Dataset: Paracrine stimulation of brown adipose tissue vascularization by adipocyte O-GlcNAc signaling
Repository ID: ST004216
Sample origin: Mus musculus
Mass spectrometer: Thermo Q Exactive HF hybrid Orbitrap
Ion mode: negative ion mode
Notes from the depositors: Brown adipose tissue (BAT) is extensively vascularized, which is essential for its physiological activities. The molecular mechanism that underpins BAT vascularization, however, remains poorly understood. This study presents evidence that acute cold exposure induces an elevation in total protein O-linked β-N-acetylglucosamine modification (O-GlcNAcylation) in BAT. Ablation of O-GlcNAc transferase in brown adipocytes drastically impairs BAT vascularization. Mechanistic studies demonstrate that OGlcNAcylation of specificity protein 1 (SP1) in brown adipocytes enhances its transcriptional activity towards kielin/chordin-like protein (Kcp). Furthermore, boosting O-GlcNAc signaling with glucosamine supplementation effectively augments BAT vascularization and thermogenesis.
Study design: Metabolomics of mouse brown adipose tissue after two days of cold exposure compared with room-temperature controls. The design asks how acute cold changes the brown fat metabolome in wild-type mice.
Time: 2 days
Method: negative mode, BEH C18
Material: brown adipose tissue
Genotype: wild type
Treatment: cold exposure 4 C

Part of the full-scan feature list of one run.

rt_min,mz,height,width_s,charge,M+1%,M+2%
5.83,313.1113,1.4e4,4,-,-,-
5.84,124.0404,5.8e4,234,-,-,-
5.84,126.9051,4.8e4,8,-,-,-
5.84,183.1026,2.5e4,4,-,-,-
5.86,209.1182,2.6e4,3,-,-,-
5.86,294.1344,2.4e4,3,-,-,-
5.88,100.9336,8.0e4,3,-,-,-
5.88,854.9050,1.7e4,3,2,76,-
5.89,395.9085,1.3e4,127,-,-,-
5.90,228.1603,1.9e5,3,1,12,-
5.91,229.1444,1.7e5,5,1,11,-
5.93,313.1114,1.1e5,3,1,14,5
5.93,102.9568,8.9e4,29,-,-,-
5.94,99.9258,3.2e4,125,-,-,-
5.94,357.1376,2.5e4,3,-,-,-
5.94,335.0933,2.3e4,3,-,-,-
5.94,100.9336,8.3e4,4,-,-,-
5.94,206.0644,1.5e4,3,-,-,-
5.96,165.0194,2.0e5,6,-,-,-
5.96,164.9274,4.9e4,203,-,-,-
6.00,100.9336,8.2e4,4,-,-,-
6.02,387.2387,1.5e4,3,-,-,-
6.02,257.1756,1.5e4,5,-,-,-
6.04,165.0194,2.0e5,4,-,-,-
6.04,126.9051,6.3e4,20,-,-,-
6.06,300.9020,1.5e4,168,-,-,-
6.07,100.9336,7.6e4,4,-,-,-
6.12,223.0282,1.5e4,3,-,-,-
6.14,368.8896,1.3e4,135,-,-,-
6.15,173.1183,3.6e4,4,-,-,-
6.16,121.0295,1.2e5,9,-,-,-
6.18,102.9568,1.0e5,18,-,-,-
6.18,100.9336,8.1e4,3,-,-,-
6.18,310.9308,4.3e4,225,-,-,-
6.18,152.0354,3.3e4,4,-,-,-
6.18,380.1574,2.3e4,3,-,-,-
6.22,165.0194,2.2e5,8,-,-,-
6.22,232.9145,1.9e4,216,-,-,-
6.23,101.0244,7.6e4,8,-,-,-
6.24,284.1864,1.7e4,3,-,-,-
6.26,200.1292,3.8e4,3,-,-,-
6.28,100.9336,8.3e4,5,-,-,-
6.28,484.8823,1.9e4,104,-,-,-
6.29,102.9568,1.0e5,5,-,-,-
6.30,121.0295,1.5e5,6,-,-,-
6.30,145.0507,2.2e4,39,-,-,-
6.30,289.0690,1.6e4,4,-,-,-
6.30,273.0435,1.4e4,3,-,-,-
6.31,242.9433,9.2e4,257,-,-,-
6.32,199.1339,2.8e4,7,-,-,-
6.34,101.0244,7.8e4,25,-,-,-
6.35,126.9051,5.0e4,11,-,-,-
6.37,423.2314,7.3e4,3,-,-,-
6.38,121.0295,1.4e5,6,-,-,-
6.38,193.0870,2.4e4,4,-,-,-
6.39,201.1496,1.7e4,3,-,-,-
6.40,122.0248,1.4e5,218,-,-,-
6.40,102.9568,1.1e5,7,-,-,-
6.40,236.0960,2.4e4,3,-,-,-
6.40,313.1192,1.2e4,3,-,-,-
6.41,173.1183,8.5e4,4,1,10,-
6.42,223.0282,4.4e4,3,-,-,-
6.42,241.0388,1.2e4,3,-,-,-
6.43,371.1532,1.4e4,5,-,-,-
6.43,327.1271,1.4e4,3,-,-,-
6.44,165.0194,2.5e5,14,-,-,-
6.45,423.2314,8.1e4,3,1,22,-
6.45,178.1238,2.0e4,3,-,-,-
6.46,244.9079,1.9e4,2,-,-,-
6.46,246.9049,1.8e4,3,-,-,-
6.46,391.2309,1.3e4,2,-,-,-
6.47,126.9051,4.6e4,3,-,-,-
6.49,281.1158,2.1e4,3,-,-,-
6.49,291.1447,1.3e4,4,-,-,-
6.49,83.0138,1.3e4,4,-,-,-
6.50,388.2340,1.2e4,4,-,-,-
6.51,100.9336,9.0e4,14,-,-,-
6.51,236.0783,2.5e4,4,-,-,-
6.52,188.1115,1.9e4,3,-,-,-
6.53,349.1091,5.8e4,3,1,18,-
6.53,146.9616,3.8e4,65,-,-,-
6.53,417.0964,2.1e4,3,-,-,-
6.53,211.1339,1.3e4,4,-,-,-
6.56,310.1634,2.9e4,3,1,19,-
6.57,121.0295,1.5e5,12,-,-,-
6.57,102.9568,1.1e5,8,-,-,-
6.58,315.1811,1.8e4,3,-,-,-
6.61,185.1183,1.5e5,4,1,11,-
6.61,100.9336,1.0e5,10,-,-,-
6.64,227.1288,1.4e5,5,1,12,-
6.65,165.0194,2.6e5,12,-,-,-
6.65,378.9183,2.8e4,184,-,-,-
6.65,369.2282,2.3e4,4,-,-,-
6.66,243.1599,8.0e4,3,1,16,-
6.66,253.1443,2.3e4,3,-,-,-
6.66,415.1719,1.2e4,2,-,-,-
6.68,84.9907,1.8e4,158,-,-,-
6.70,226.1448,1.5e4,3,-,-,-
6.70,303.9273,1.3e4,107,-,-,-
6.71,323.1862,2.8e4,4,-,-,-
6.71,341.1969,1.7e4,3,1,23,-
6.71,133.0507,1.5e4,197,-,-,-
6.73,327.2175,1.7e4,5,-,-,-
6.74,525.2957,1.6e4,3,-,-,-
6.76,100.9336,9.7e4,3,-,-,-
6.76,257.1756,2.8e4,3,-,-,-
6.76,616.2926,1.4e4,4,-,-,-
6.76,166.0510,1.3e4,4,-,-,-
6.77,254.1759,1.7e4,3,-,-,-
6.78,416.8952,1.8e4,138,-,-,-
6.79,223.1338,1.6e4,5,-,-,-
6.80,121.0295,1.4e5,9,-,-,-
6.81,100.9336,1.0e5,2,-,-,-
6.83,165.0194,2.7e5,11,-,-,-
6.83,275.1498,1.7e4,3,-,-,-
6.84,255.1600,1.8e4,5,-,-,-
6.87,369.2395,2.0e4,3,-,-,-
6.87,386.2295,1.7e4,3,-,-,-
6.87,325.9063,1.2e4,161,-,-,-
6.88,136.0405,1.4e4,327,-,-,-
6.89,165.0194,2.6e5,4,-,-,-
6.89,101.0244,7.1e4,210,1,5,-
6.90,286.9370,3.1e4,139,-,-,-
6.91,218.9498,4.3e4,137,-,-,-
6.91,240.1604,1.3e4,5,-,-,-
6.92,299.1320,2.2e4,3,-,-,-
6.93,325.2020,4.3e4,3,1,17,-
6.93,257.9187,1.3e4,180,-,-,-
6.94,421.1867,2.6e5,4,1,22,3
6.94,438.1768,1.7e4,4,-,-,-
6.95,411.1580,3.2e4,4,1,29,30
6.95,282.9358,2.2e4,212,-,-,-
6.96,244.1010,6.1e4,3,-,-,-
6.96,197.1183,2.0e4,4,-,-,-
6.96,343.1585,1.7e4,2,-,-,-
6.97,255.1211,5.6e4,3,1,14,-
6.97,272.1113,2.2e4,3,-,-,-
6.97,323.1088,1.2e4,2,-,-,-
6.98,393.2279,2.2e4,3,-,-,-
6.99,165.0921,2.8e4,4,-,-,-
6.99,239.0672,2.2e4,3,-,-,-
7.01,397.2207,2.9e4,4,1,24,-
7.01,392.2289,1.5e4,3,-,-,-
7.01,215.0514,1.2e4,4,-,-,-
7.02,363.1246,5.6e4,3,1,19,-
7.02,374.2547,2.5e4,3,-,-,-
7.02,431.1120,1.9e4,3,-,-,-
7.02,166.0510,1.5e4,3,-,-,-
7.02,179.0714,1.3e4,3,-,-,-
7.02,465.2076,1.2e4,4,-,-,-
7.03,165.0194,2.8e5,10,-,-,-
7.04,215.1651,2.7e4,4,-,-,-
7.05,211.1339,4.0e4,3,-,-,-
7.05,327.2176,2.7e4,4,-,-,-
7.06,354.9247,2.6e4,110,-,-,-
7.06,281.1426,1.4e4,3,-,-,-
7.06,346.2346,1.7e4,3,-,-,-
7.08,372.2391,4.1e4,4,-,-,-
7.08,389.2293,3.8e4,4,1,18,-
7.08,362.2103,2.9e4,4,1,20,34
7.08,301.2130,1.3e4,2,-,-,-
7.09,190.9550,1.4e4,98,-,-,-
7.09,344.8959,1.3e4,89,-,-,-
7.11,165.0194,2.8e5,18,-,-,-
7.11,397.2206,3.2e4,6,1,21,-
7.11,267.1599,2.8e4,3,-,-,-
7.11,374.2547,2.1e4,6,1,31,-
7.11,465.2080,1.7e4,5,-,-,-
7.12,102.9568,1.3e5,19,-,-,-
7.12,256.1916,3.4e4,3,-,-,-
7.12,354.2284,1.6e4,3,-,-,-
7.12,177.0405,1.2e4,516,-,-,-
7.15,187.1340,2.2e5,3,1,11,-
7.15,208.1455,2.6e4,3,-,-,-
7.15,392.2288,1.8e4,5,-,-,-
7.17,389.2293,3.5e4,3,-,-,-
7.18,391.2125,9.8e4,3,1,23,-
7.18,372.2390,3.1e4,4,1,24,-
7.18,199.1340,2.9e4,4,-,-,-
7.18,362.2103,2.6e4,3,-,-,-
7.19,276.1814,1.4e4,3,-,-,-
7.20,350.9233,2.1e4,177,-,-,-
7.21,353.2333,4.7e4,3,-,-,-
7.21,422.9120,1.4e4,115,-,-,-
7.22,185.1183,4.2e4,4,-,-,-
7.22,325.2019,3.8e4,5,1,20,-
7.22,307.1913,1.2e4,5,-,-,-
7.23,309.2069,1.3e4,4,-,-,-
7.24,161.0457,1.0e5,238,-,-,-
7.24,121.9441,5.6e4,180,-,-,-
7.24,388.2340,2.3e4,7,1,20,-
7.24,378.2052,2.3e4,4,1,27,33
7.24,224.1291,1.6e4,4,-,-,-
7.25,213.0557,6.5e4,3,1,13,-
7.25,405.2241,4.7e4,4,1,18,-
7.25,324.2179,2.4e4,4,-,-,-
7.25,171.9470,1.4e4,122,-,-,-
7.27,129.9758,2.9e5,126,-,-,-
7.27,257.1756,4.2e4,4,1,15,-
7.28,268.1915,2.3e4,5,-,-,-
7.29,311.1862,5.4e4,3,1,18,-
7.29,313.1478,2.2e4,3,-,-,-
7.29,251.1650,1.2e4,3,-,-,-
7.30,351.2176,1.2e5,3,1,22,-
7.30,246.1531,1.5e4,2,-,-,-
7.31,343.1584,3.6e4,4,1,17,-
7.32,323.2227,3.6e4,3,-,-,-
7.32,209.1182,1.6e4,3,-,-,-
7.34,329.2333,2.0e5,3,1,19,-
7.34,299.1861,2.8e4,3,-,-,-
7.34,99.0088,1.7e4,293,-,-,-
7.35,361.1632,3.0e5,3,1,18,-
7.35,378.1533,2.2e5,3,1,16,-
7.35,356.1714,1.2e5,3,1,19,-
7.35,329.1524,9.9e4,4,1,17,34
7.35,75.0087,9.3e4,12,-,-,-
7.35,429.1505,9.0e4,3,1,20,-
7.35,220.1467,6.8e4,3,-,-,-
7.35,351.1344,6.3e4,3,1,18,23
7.35,73.2952,5.8e4,4,-,-,-
7.35,497.1375,3.2e4,3,-,-,-
7.35,587.3590,3.0e4,2,-,-,-
7.35,431.1709,2.4e4,4,-,-,-
7.35,419.1217,1.9e4,3,-,-,-
7.35,73.2959,1.6e4,3,-,-,-
7.35,446.1406,1.6e4,3,-,-,-
7.35,565.1259,1.4e4,3,-,-,-
7.35,451.1325,1.3e4,3,-,-,-
7.35,487.1086,1.2e4,2,-,-,-
7.36,100.9336,1.3e5,41,-,-,-
7.36,145.0507,2.5e4,57,-,-,-
7.37,313.1477,8.7e4,3,1,17,-
7.37,223.0282,2.3e4,3,-,-,-
7.40,258.9421,1.9e4,106,-,-,-
7.40,326.9297,1.8e4,87,-,-,-
7.40,254.1759,1.5e4,3,-,-,-
7.40,148.9703,1.4e4,183,-,-,-
7.40,276.9082,1.4e4,13,-,-,-
7.41,119.9470,1.7e5,186,-,-,-
7.41,239.1651,5.1e4,3,1,18,-
7.41,241.1444,1.6e4,8,-,-,-
7.41,193.0870,1.5e5,5,1,10,-
7.41,329.2332,1.2e5,5,1,20,-
7.43,239.1288,2.0e5,3,1,15,-
7.43,195.1390,6.5e4,3,-,-,-
7.43,354.2286,1.9e4,4,-,-,-
7.44,325.1478,2.7e4,3,-,-,-
7.44,272.1864,2.3e4,3,-,-,-
7.44,533.3112,2.2e4,5,1,35,-
7.44,464.3015,1.4e4,3,-,-,-
7.44,304.2127,1.3e4,3,-,-,-
7.44,426.1451,6.2e4,3,1,14,-
7.44,416.1163,3.0e4,3,-,-,-
7.44,356.2442,2.2e4,5,-,-,-
7.44,443.1353,2.1e4,3,-,-,-
7.44,476.2651,2.1e4,5,1,29,-
7.44,177.0921,2.0e4,3,-,-,-
7.45,351.2176,5.1e4,3,1,19,-
7.46,355.1583,8.4e4,3,1,20,-
7.46,353.2332,1.4e4,4,-,-,-
7.46,377.1404,1.4e4,3,-,-,-
7.47,101.9809,1.2e4,106,-,-,-
7.49,129.9758,2.7e5,16,-,-,-
7.50,254.9262,1.2e4,187,-,-,-
7.51,309.1705,2.9e4,3,1,20,-
7.51,227.1652,1.8e4,8,-,-,-
7.51,394.9171,1.3e4,92,-,-,-
7.51,280.1915,1.2e4,6,-,-,-
7.53,223.1338,9.5e4,3,1,19,-
7.54,100.9336,1.2e5,2,-,-,-
7.55,420.2503,1.5e5,3,1,23,-
7.55,374.2448,7.1e4,3,1,20,-
7.55,437.2404,4.9e4,3,1,21,-
7.55,410.2215,1.3e4,2,-,-,-
7.56,325.2019,3.4e4,4,1,22,-
7.57,387.2136,1.2e5,3,1,16,7
7.57,360.1946,8.0e4,3,1,20,34
7.57,370.2234,7.0e4,4,1,22,-
7.57,324.2180,6.7e4,3,1,19,-
7.57,451.2700,2.0e4,2,-,-,-
7.58,285.2069,4.9e4,4,1,20,-
7.58,416.2289,2.6e4,3,-,-,-
7.58,453.2855,1.7e4,3,-,-,-
7.58,421.2206,1.6e4,3,-,-,-
7.59,353.2333,2.3e5,4,1,20,-
7.59,355.1874,1.6e5,3,1,17,-
7.59,448.3066,2.9e4,3,1,23,-
7.59,297.0469,2.2e4,3,-,-,-
7.59,418.9105,1.2e4,117,-,-,-
7.60,235.1212,1.8e5,3,1,13,-
7.60,221.1546,1.6e5,3,1,13,-
7.60,215.1651,5.3e4,3,-,-,-
7.60,292.1916,3.3e4,3,-,-,-
7.60,343.2125,2.4e4,4,-,-,-
7.60,239.1651,1.6e4,7,-,-,-
7.60,307.1912,1.4e4,6,-,-,-
7.60,84.5508,1.4e4,3,-,-,-
7.61,100.9336,1.5e5,15,-,-,-
7.61,241.1808,1.1e5,3,1,15,-
7.61,270.2072,8.7e4,3,1,13,-
7.61,204.9731,7.3e4,5,-,-,-
7.61,201.1496,5.8e4,3,-,-,-
7.61,96.9601,4.6e4,190,-,-,-
7.61,448.1610,3.9e4,3,-,-,-
7.61,122.0329,2.3e4,23,-,-,-
7.61,97.0118,2.2e4,192,-,-,-
7.61,107.7946,2.1e4,3,-,-,-
7.61,206.9702,2.1e4,5,-,-,-
7.61,367.2126,1.9e4,3,-,-,-
7.61,257.1756,1.7e4,7,-,-,-
7.61,343.2489,1.6e4,2,-,-,-
7.61,186.9295,1.5e4,11,-,-,-
7.61,180.0337,1.4e4,4,-,-,-
7.61,349.2020,1.3e4,7,-,-,-
7.62,553.3425,6.5e4,3,1,37,-
7.62,570.3342,3.5e4,4,1,32,-
7.62,226.9659,2.9e4,258,-,-,-
7.62,507.3374,1.7e4,3,-,-,-
7.62,430.2822,1.3e4,4,-,-,-
7.63,239.0595,2.2e5,3,1,6,9
7.63,223.0282,8.1e4,3,-,-,-
7.63,301.1208,7.8e4,4,1,14,-
7.63,240.0591,3.2e4,3,-,-,-
7.63,548.3112,2.8e4,3,-,-,-
7.63,565.3028,2.0e4,3,-,-,-
7.63,601.3275,1.4e4,4,-,-,-
7.64,249.1494,3.6e4,4,1,16,-
7.64,281.1367,3.5e4,3,-,-,-
7.64,574.2789,1.3e4,6,-,-,-
7.66,243.1599,1.5e4,6,-,-,-
7.67,329.2332,7.6e4,4,1,20,-
7.67,355.2489,3.9e4,4,1,19,-
7.67,259.1912,1.4e4,3,-,-,-
7.69,357.1741,9.1e4,4,1,18,-
7.69,308.2230,1.5e4,4,-,-,-
7.69,327.1634,1.7e5,3,-,-,-
7.69,327.2176,2.7e4,5,-,-,-
7.70,321.0767,2.6e4,4,-,-,-
7.70,325.1478,1.8e4,7,-,-,-
7.70,157.1235,1.6e4,5,-,-,-
7.71,281.1367,5.8e4,2,-,-,-
7.71,369.1740,4.5e4,3,1,25,-
7.71,298.1269,2.8e4,2,-,-,-
7.71,262.0745,1.9e4,5,-,-,-
7.71,349.1243,1.2e4,4,-,-,-
7.72,237.1495,1.3e5,3,1,14,-
7.72,416.2289,7.4e4,5,1,22,-
7.72,377.2332,6.4e4,6,1,28,-
7.72,421.2206,2.8e4,5,1,22,-
7.72,389.2099,2.4e4,5,1,31,-
7.72,351.2176,1.5e4,5,-,-,-
7.74,371.1895,2.2e4,3,-,-,-
7.77,248.0798,3.0e4,11,-,-,-
7.77,209.1547,1.4e4,3,-,-,-
7.77,581.2409,1.3e4,3,-,-,-
7.78,425.1029,3.7e4,4,1,34,-
7.78,277.1442,3.4e4,4,1,20,-
7.78,271.1911,2.9e4,3,-,-,-
7.80,285.2068,1.8e4,4,-,-,-
7.80,253.1807,1.7e4,7,-,-,-
7.81,358.2598,3.9e4,9,-,-,-
7.81,200.0120,3.2e4,3,-,-,-
7.81,285.1259,1.2e4,3,-,-,-
7.82,339.1634,4.7e4,3,-,-,-
7.82,533.3113,3.5e4,3,1,32,-
7.82,514.2838,2.4e4,2,-,-,-
7.82,550.3014,2.2e4,3,-,-,-
7.82,523.2828,1.4e4,3,-,-,-
7.83,100.9336,1.1e5,3,-,-,-
7.84,369.1740,4.5e4,3,-,-,-
7.84,430.2822,1.6e4,3,-,-,-
7.85,353.2333,2.9e5,3,1,20,-
7.85,355.2488,4.0e4,3,-,-,-
7.85,283.1913,2.5e4,3,-,-,-
7.85,416.2289,2.5e4,3,-,-,-
7.85,335.0512,1.3e4,3,-,-,-
7.87,239.1586,1.8e4,3,-,-,-
7.88,377.2333,3.5e4,3,-,-,-
7.88,285.1639,2.7e4,3,-,-,-
7.88,251.1651,1.6e4,3,-,-,-
7.89,325.2020,4.1e4,3,1,17,-
7.89,390.2497,3.1e4,3,-,-,-
7.90,305.1757,3.5e4,3,1,19,-
7.90,380.2207,2.5e4,3,-,-,-
7.90,407.2398,2.5e4,3,-,-,-
7.90,324.2179,1.3e4,16,-,-,-
7.92,265.1806,1.2e4,8,-,-,-
7.92,391.2449,1.2e4,8,-,-,-
7.93,374.2547,2.9e4,12,-,-,-
7.93,364.2260,1.6e4,5,-,-,-
7.93,209.1182,1.5e4,9,-,-,-
7.93,100.9336,1.3e5,9,-,-,-
7.93,430.2822,1.6e4,3,-,-,-
7.93,449.1733,1.5e4,2,-,-,-
7.94,459.2022,7.3e4,3,1,26,-
7.94,353.2332,5.4e4,3,-,-,-
7.94,277.1442,1.7e4,4,-,-,-
7.94,371.2075,1.5e4,3,-,-,-
7.95,372.2391,6.4e4,5,-,-,-
7.95,389.2292,2.2e4,5,-,-,-
